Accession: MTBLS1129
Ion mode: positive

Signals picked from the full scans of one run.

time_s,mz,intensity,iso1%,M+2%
143,589.288,5.0e3,-,-
143,332.181,4.4e3,-,-
144,459.743,4.5e3,40,-
144,304.493,1.0e4,44,-
144,456.235,1.0e4,45,-
144,873.511,7.2e3,-,-
144,618.816,6.5e3,-,-
144,231.904,6.2e3,-,-
144,615.093,4.4e3,-,-
144,448.248,1.0e4,60,-
144,412.557,6.3e3,35,-
144,618.561,6.0e3,76,-
145,615.299,4.5e3,-,-
145,442.562,1.5e4,76,-
145,261.143,1.1e4,-,-
145,329.693,9.4e3,38,-
145,390.188,7.3e3,-,-
145,118.122,6.7e3,-,-
145,362.194,6.1e3,-,-
145,272.936,7.2e3,-,-
145,442.750,5.0e3,-,-
146,239.966,7.2e3,-,-
146,429.470,5.9e3,47,-
146,499.226,5.0e3,55,-
146,601.313,4.9e3,34,-
146,572.290,7.9e3,29,-
146,429.724,5.6e3,-,-
146,572.956,4.7e3,-,-
146,283.175,2.4e4,-,-
146,321.130,5.0e3,-,-
147,381.609,1.6e4,-,-
147,513.267,1.5e4,-,-
147,498.271,1.1e4,-,-
147,498.020,1.1e4,70,-
147,373.624,7.3e3,50,-
147,354.649,6.7e3,-,-
147,341.631,6.5e3,31,-
147,663.688,6.1e3,117,-
147,155.154,6.6e3,-,-
148,434.873,8.8e3,66,-
148,70.012,6.2e3,-,-
148,651.806,5.2e3,68,-
148,436.194,9.9e3,-,-
148,437.728,7.4e3,-,-
148,506.267,6.6e3,61,-
148,506.517,6.4e3,-,-
148,319.135,4.6e3,-,-
149,471.538,6.2e3,-,-
149,461.250,5.6e3,-,-
149,236.999,5.3e3,-,-
149,425.739,4.6e3,-,-
149,458.554,2.1e4,73,-
149,301.119,1.3e4,15,-
149,257.975,6.2e3,-,-
149,236.073,5.0e3,-,-
149,384.771,1.2e4,45,-
149,490.211,9.9e3,-,-
149,534.742,9.5e3,65,-
149,715.834,8.0e3,78,-
149,481.241,6.4e3,-,-
149,468.890,5.0e3,71,-
149,477.558,3.1e4,85,-
149,174.021,7.7e3,-,-
149,481.248,6.1e3,-,-
149,425.876,5.2e3,-,-
150,139.017,1.0e4,-,-
150,454.248,1.9e4,55,-
150,465.232,1.5e4,24,-
150,257.184,8.3e3,-,-
150,290.945,6.5e3,-,-
150,198.940,4.7e3,-,-
151,269.126,6.2e3,-,-
151,236.070,5.0e3,-,-
151,316.052,3.0e4,-,-
151,88.951,3.0e4,-,-
151,188.918,1.8e4,-,-
151,120.081,1.3e4,-,-
151,429.253,1.2e4,-,-
151,231.907,1.1e4,-,-
151,273.951,1.0e4,-,-
151,259.988,9.3e3,-,-
151,77.037,8.6e3,-,-
151,255.945,1.4e4,-,-
151,585.374,9.0e3,-,-
151,272.933,7.9e3,-,-
151,151.034,6.5e3,-,-
151,540.778,5.1e3,-,-
152,523.237,3.5e4,88,-
152,535.878,8.2e3,79,-
152,402.163,7.5e3,-,-
152,765.368,3.3e4,37,-
152,392.677,3.1e4,35,-
152,392.928,2.2e4,-,-
152,517.909,8.8e3,-,-
152,784.347,6.7e3,-,-
152,488.286,5.1e3,-,-
152,617.322,4.7e3,-,-
152,264.181,7.8e3,-,-
152,594.803,4.7e3,59,-
153,396.872,2.0e4,60,-
153,246.167,1.0e4,-,-
153,533.276,5.2e3,-,-
153,533.533,5.1e3,-,-
153,588.775,4.5e3,49,-
153,130.158,6.8e3,-,-
153,588.033,5.9e3,80,-
153,587.782,5.3e3,89,-
153,344.227,2.1e4,15,-
153,239.966,7.1e3,-,-
153,365.153,6.6e3,-,-
153,396.178,5.0e3,-,-
154,218.151,6.7e3,-,-
154,273.951,6.1e3,-,-
154,415.251,5.9e3,-,-
154,637.305,5.9e3,89,-
154,653.321,1.0e4,-,-
154,346.138,6.1e3,-,-
154,547.760,1.5e4,59,-
154,378.159,6.6e3,-,-
155,255.945,1.3e4,-,-
155,491.753,7.2e3,-,-
155,526.295,6.1e3,-,-
155,372.219,5.5e3,-,-
155,526.043,5.4e3,63,-
155,545.619,4.9e3,104,-
155,583.278,2.8e4,57,-
155,401.836,9.6e3,61,-
156,246.170,1.8e4,-,-
156,386.731,5.8e3,-,-
156,363.159,4.6e3,-,-
156,713.503,1.9e4,-,-
156,792.410,1.4e4,-,-
156,712.932,1.4e4,-,-
156,713.643,1.3e4,-,-
156,660.915,1.2e4,-,-
156,594.192,8.6e3,75,-
156,707.226,8.5e3,-,-
156,608.063,6.2e3,68,-
156,950.694,5.7e3,-,-
156,733.372,5.6e3,-,-
156,472.286,5.4e3,47,-
156,855.100,4.9e3,-,-
156,798.582,4.7e3,-,-
156,720.494,4.6e3,-,-
156,855.424,4.5e3,-,-
156,619.070,3.6e4,-,-
156,619.193,3.4e4,-,-
156,619.325,3.3e4,-,-
156,679.212,3.1e4,-,-
156,841.070,2.9e4,-,-
156,998.096,2.8e4,-,-
156,626.065,2.7e4,-,-
156,997.900,2.7e4,-,-
156,618.946,2.6e4,62,-
156,840.573,2.6e4,164,-
156,626.196,2.6e4,-,-
156,792.077,2.5e4,-,-
156,695.362,2.4e4,-,-
156,831.585,2.4e4,192,-
156,678.923,2.4e4,-,-
156,552.511,2.4e4,-,-
156,998.304,2.3e4,-,-
156,810.586,2.2e4,49,-
156,552.398,2.2e4,55,-
156,679.355,2.2e4,-,-
156,713.217,2.2e4,-,-
156,791.909,2.0e4,114,-
156,720.919,1.9e4,-,-
156,625.942,1.9e4,67,-
156,844.411,1.8e4,-,-
156,997.696,1.7e4,50,-
156,552.284,1.7e4,-,-
156,836.905,1.7e4,89,-
156,660.780,1.6e4,-,-
156,670.928,1.6e4,-,-
156,679.499,1.5e4,-,-
156,695.504,1.5e4,-,-
156,810.918,1.4e4,-,-
156,707.503,1.4e4,-,-
156,899.059,1.4e4,-,-
156,707.361,1.4e4,-,-
156,594.312,1.4e4,-,-
156,660.927,1.4e4,-,-
156,594.436,1.4e4,-,-
156,998.498,1.4e4,-,-
156,837.905,1.3e4,147,-
156,831.414,1.3e4,-,-
156,720.633,1.3e4,-,-
156,671.213,1.3e4,-,-
156,841.404,1.3e4,-,-
156,847.058,1.3e4,-,-
156,721.065,1.2e4,-,-
156,660.632,1.1e4,-,-
156,619.569,1.1e4,-,-
156,661.347,1.1e4,-,-
156,594.185,1.1e4,60,-
156,782.905,1.1e4,-,-
156,717.636,1.0e4,-,-
156,618.821,1.0e4,30,-
156,678.780,1.0e4,-,-
